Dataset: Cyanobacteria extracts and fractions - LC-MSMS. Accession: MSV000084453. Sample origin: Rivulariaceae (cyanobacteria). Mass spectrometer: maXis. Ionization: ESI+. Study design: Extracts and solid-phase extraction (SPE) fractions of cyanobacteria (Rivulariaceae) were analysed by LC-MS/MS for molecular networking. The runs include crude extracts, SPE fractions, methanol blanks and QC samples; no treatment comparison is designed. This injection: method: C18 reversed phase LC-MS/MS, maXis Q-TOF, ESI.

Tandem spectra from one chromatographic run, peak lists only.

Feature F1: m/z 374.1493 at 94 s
1. 130.974=552
2. 163.049=2656
3. 177.066=10000
4. 178.066=552
5. 207.078=4297
6. 239.103=578
7. 245.924=489
8. 253.123=385
9. 284.992=508
10. 285.995=545
11. 310.094=3687
12. 311.095=893
13. 311.935=430
14. 342.119=2878
15. 343.124=734
16. 344.105=441
17. 372.167=485
18. 374.150=867

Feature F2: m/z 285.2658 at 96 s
1. 84.927=1894
2. 95.051=2203
3. 96.047=1894
4. 105.036=1950
5. 130.977=3447
6. 138.978=2910
7. 143.061=2883
8. 148.988=2685
9. 177.065=10000
10. 192.974=2091
11. 197.176=2232
12. 197.918=1950
13. 216.082=1894
14. 231.018=2035
15. 242.127=8250
16. 255.129=2261
17. 283.228=2572

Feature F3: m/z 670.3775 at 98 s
1. 89.025=209
2. 133.060=374
3. 144.053=344
4. 166.066=663
5. 167.031=198
6. 188.082=274
7. 221.061=207
8. 284.992=198
9. 299.050=238
10. 348.132=375
11. 355.059=309
12. 355.173=192
13. 359.015=504
14. 360.019=301
15. 622.034=565
16. 623.026=238
17. 667.370=271
18. 670.376=10000

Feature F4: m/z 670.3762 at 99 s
1. 118.053=176
2. 133.059=468
3. 144.053=232
4. 177.089=607
5. 188.086=277
6. 355.061=268
7. 359.015=640
8. 361.020=210
9. 420.980=163
10. 429.094=194
11. 430.081=219
12. 431.072=159
13. 470.540=167
14. 507.287=194
15. 622.035=535
16. 667.345=228
17. 667.875=232
18. 670.376=10000

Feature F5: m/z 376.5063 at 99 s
1. 130.976=539
2. 163.049=3474
3. 164.051=413
4. 177.066=10000
5. 178.068=598
6. 207.079=7793
7. 208.083=709
8. 239.107=1359
9. 253.124=494
10. 269.120=711
11. 270.059=411
12. 283.137=1138
13. 310.097=350
14. 339.181=464

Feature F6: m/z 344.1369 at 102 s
1. 130.974=565
2. 163.048=3621
3. 173.109=544
4. 177.066=7256
5. 178.069=1082
6. 207.079=593
7. 225.032=509
8. 240.090=789
9. 255.090=628
10. 280.082=10000
11. 281.083=1675
12. 282.097=733
13. 286.089=537
14. 312.109=6943
15. 313.109=1249
16. 313.149=649
17. 314.111=579
18. 344.140=2561

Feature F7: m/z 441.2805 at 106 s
1. 230.061=274
2. 231.114=164
3. 268.097=159
4. 289.106=171
5. 304.920=173
6. 315.087=192
7. 331.204=211
8. 340.990=162
9. 353.109=171
10. 355.200=169
11. 373.962=162
12. 377.126=185
13. 406.911=197
14. 407.200=253
15. 414.271=1761
16. 415.273=569
17. 416.282=204
18. 441.280=10000

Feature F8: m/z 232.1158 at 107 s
1. 118.974=820
2. 122.031=10000
3. 123.036=1021
4. 132.027=861
5. 146.034=1153
6. 147.056=1604
7. 148.049=868
8. 162.068=750
9. 176.051=722
10. 176.087=1340
11. 177.056=7383
12. 178.063=7812
13. 179.070=736
14. 190.064=5659
15. 191.068=1841
16. 199.078=833
17. 214.103=3618
18. 232.115=3325

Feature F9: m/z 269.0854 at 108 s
1. 128.023=491
2. 142.039=435
3. 154.038=505
4. 155.036=883
5. 163.051=1016
6. 167.037=4417
7. 169.052=2375
8. 177.063=690
9. 185.049=2795
10. 195.035=4998
11. 197.051=1006
12. 211.029=638
13. 215.050=425
14. 225.049=3860
15. 229.042=751
16. 236.068=501
17. 243.060=10000
18. 253.050=562

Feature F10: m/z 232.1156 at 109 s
1. 84.924=790
2. 91.021=747
3. 122.031=10000
4. 123.035=589
5. 146.035=775
6. 147.051=567
7. 160.059=573
8. 162.069=1282
9. 174.070=1549
10. 177.056=6299
11. 178.063=8652
12. 179.068=562
13. 190.066=5532
14. 191.068=534
15. 199.077=611
16. 204.082=676
17. 214.105=2148
18. 232.117=4553

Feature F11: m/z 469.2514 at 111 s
1. 89.026=604
2. 133.061=861
3. 177.088=1005
4. 188.052=831
5. 205.025=619
6. 262.916=695
7. 336.079=566
8. 337.153=989
9. 365.136=839
10. 379.091=536
11. 389.241=680
12. 407.162=642
13. 408.221=574
14. 420.790=589
15. 434.146=740
16. 466.192=619
17. 467.246=5249
18. 469.252=10000

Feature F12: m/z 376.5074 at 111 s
1. 130.976=742
2. 163.048=4541
3. 177.066=10000
4. 178.067=984
5. 207.079=9082
6. 208.083=926
7. 239.108=1360
8. 253.124=676
9. 269.120=438
10. 283.138=971

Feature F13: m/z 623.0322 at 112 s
1. 289.929=560
2. 290.914=365
3. 291.926=366
4. 331.943=1129
5. 351.950=653
6. 373.956=384
7. 393.964=1888
8. 413.971=1224
9. 415.966=1227
10. 455.981=1804
11. 457.978=565
12. 475.990=1993
13. 477.985=3390
14. 540.004=8535
15. 541.007=964
16. 558.015=2679
17. 623.032=10000

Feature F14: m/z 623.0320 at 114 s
1. 289.930=452
2. 331.944=705
3. 351.949=599
4. 393.963=1528
5. 413.970=1023
6. 415.965=1043
7. 455.982=1340
8. 457.980=398
9. 475.989=1708
10. 477.985=2830
11. 540.004=7708
12. 541.005=921
13. 558.015=2509
14. 623.031=10000

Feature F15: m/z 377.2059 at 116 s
1. 101.028=333
2. 163.049=4255
3. 177.066=10000
4. 178.067=818
5. 207.080=4556
6. 208.080=324
7. 239.107=634
8. 283.138=491

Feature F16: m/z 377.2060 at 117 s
1. 101.027=346
2. 163.049=3547
3. 164.052=376
4. 177.066=10000
5. 178.067=992
6. 207.079=4009
7. 208.078=767
8. 253.124=432
9. 283.138=367

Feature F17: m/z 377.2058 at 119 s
1. 81.034=348
2. 101.028=734
3. 134.068=403
4. 148.987=612
5. 163.050=4114
6. 177.066=10000
7. 178.068=1560
8. 191.100=348
9. 196.927=474
10. 206.913=319
11. 207.080=3979
12. 208.081=608
13. 239.109=398
14. 245.913=381
15. 283.138=424
16. 287.097=323
17. 331.113=457
18. 357.167=356

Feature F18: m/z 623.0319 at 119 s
1. 287.933=485
2. 289.930=556
3. 331.943=894
4. 351.950=755
5. 353.946=473
6. 393.963=1898
7. 395.959=405
8. 413.970=1143
9. 415.966=1197
10. 455.983=1727
11. 457.978=482
12. 475.990=1983
13. 477.985=3338
14. 540.004=8775
15. 541.008=975
16. 558.016=2938
17. 623.032=10000

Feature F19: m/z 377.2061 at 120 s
1. 130.973=723
2. 133.076=472
3. 163.049=4333
4. 177.065=10000
5. 178.071=963
6. 195.079=424
7. 204.049=436
8. 207.077=2976
9. 229.116=466
10. 239.112=592
11. 250.925=478
12. 253.129=520
13. 278.146=520
14. 287.084=663
15. 299.086=442
16. 323.147=454
17. 339.183=598
18. 347.184=484

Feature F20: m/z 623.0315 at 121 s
1. 269.922=353
2. 289.929=560
3. 290.915=348
4. 291.926=357
5. 331.943=813
6. 351.950=667
7. 393.963=1949
8. 413.970=1015
9. 415.967=1237
10. 455.983=1646
11. 457.978=405
12. 475.989=1750
13. 477.986=2984
14. 540.004=8291
15. 541.009=934
16. 558.015=2502
17. 623.032=10000

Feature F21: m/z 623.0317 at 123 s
1. 289.930=420
2. 290.915=359
3. 329.947=409
4. 331.943=960
5. 333.939=404
6. 351.950=709
7. 393.963=1827
8. 395.959=396
9. 413.970=979
10. 415.965=1147
11. 455.982=1575
12. 457.979=542
13. 475.990=1867
14. 477.985=3251
15. 540.004=8499
16. 541.007=955
17. 558.015=2763
18. 623.032=10000

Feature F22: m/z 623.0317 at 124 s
1. 289.930=591
2. 311.936=366
3. 331.942=1133
4. 351.950=700
5. 393.963=1835
6. 413.970=1256
7. 415.966=1272
8. 455.982=1836
9. 457.979=517
10. 475.990=2032
11. 477.986=3338
12. 540.003=8947
13. 541.006=1001
14. 558.014=2777
15. 623.032=10000

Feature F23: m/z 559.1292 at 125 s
1. 135.053=341
2. 239.107=325
3. 301.043=341
4. 310.939=272
5. 315.138=297
6. 355.067=285
7. 380.114=321
8. 423.157=325
9. 559.129=10000

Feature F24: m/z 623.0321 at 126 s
1. 269.924=381
2. 289.930=591
3. 291.924=351
4. 331.942=918
5. 333.937=402
6. 351.950=695
7. 393.963=1912
8. 413.970=1245
9. 415.966=1140
10. 455.982=1690
11. 457.979=534
12. 475.988=1835
13. 477.985=3056
14. 478.980=379
15. 540.004=8543
16. 541.006=820
17. 558.015=2782
18. 623.032=10000

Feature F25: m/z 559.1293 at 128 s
1. 134.976=368
2. 162.028=303
3. 206.027=290
4. 296.082=316
5. 307.112=316
6. 356.056=368
7. 373.094=567
8. 401.156=372
9. 472.141=342
10. 556.207=355
11. 557.285=290
12. 559.129=10000

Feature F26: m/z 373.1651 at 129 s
1. 155.061=802
2. 160.013=2103
3. 162.029=3669
4. 167.035=997
5. 174.029=997
6. 176.045=1052
7. 177.055=1550
8. 188.048=5928
9. 190.064=8760
10. 206.060=1028
11. 208.072=1106
12. 229.902=1067
13. 266.983=1332
14. 281.041=763
15. 284.997=2212
16. 291.928=779
17. 309.107=1597
18. 373.164=10000

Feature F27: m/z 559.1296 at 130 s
1. 136.047=287
2. 188.897=283
3. 224.044=292
4. 232.035=271
5. 286.997=329
6. 295.087=312
7. 299.052=287
8. 365.163=304
9. 368.136=382
10. 373.098=538
11. 394.126=296
12. 494.192=283
13. 531.212=300
14. 557.171=349
15. 559.129=10000

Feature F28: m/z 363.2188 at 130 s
1. 85.030=1815
2. 108.050=305
3. 121.034=397
4. 177.059=353
5. 191.098=301
6. 214.020=393
7. 232.113=414
8. 263.166=371
9. 271.166=419
10. 277.133=724
11. 283.063=558
12. 299.163=301
13. 311.090=310
14. 331.191=3865
15. 332.194=301
16. 361.192=314
17. 361.229=358
18. 363.220=10000

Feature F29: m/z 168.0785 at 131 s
1. 82.031=1005
2. 84.925=4141
3. 102.940=1234
4. 105.038=366
5. 110.030=722
6. 122.037=1376
7. 123.040=468
8. 124.047=624
9. 125.055=839
10. 138.029=10000
11. 139.031=888
12. 140.043=434
13. 150.028=497
14. 152.042=459
15. 153.053=2063
16. 168.079=1102

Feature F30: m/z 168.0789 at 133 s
1. 84.926=10000
2. 98.942=598
3. 102.941=1094
4. 107.019=533
5. 138.029=6221
6. 150.030=533
7. 150.998=526
8. 153.052=778
9. 168.077=1404
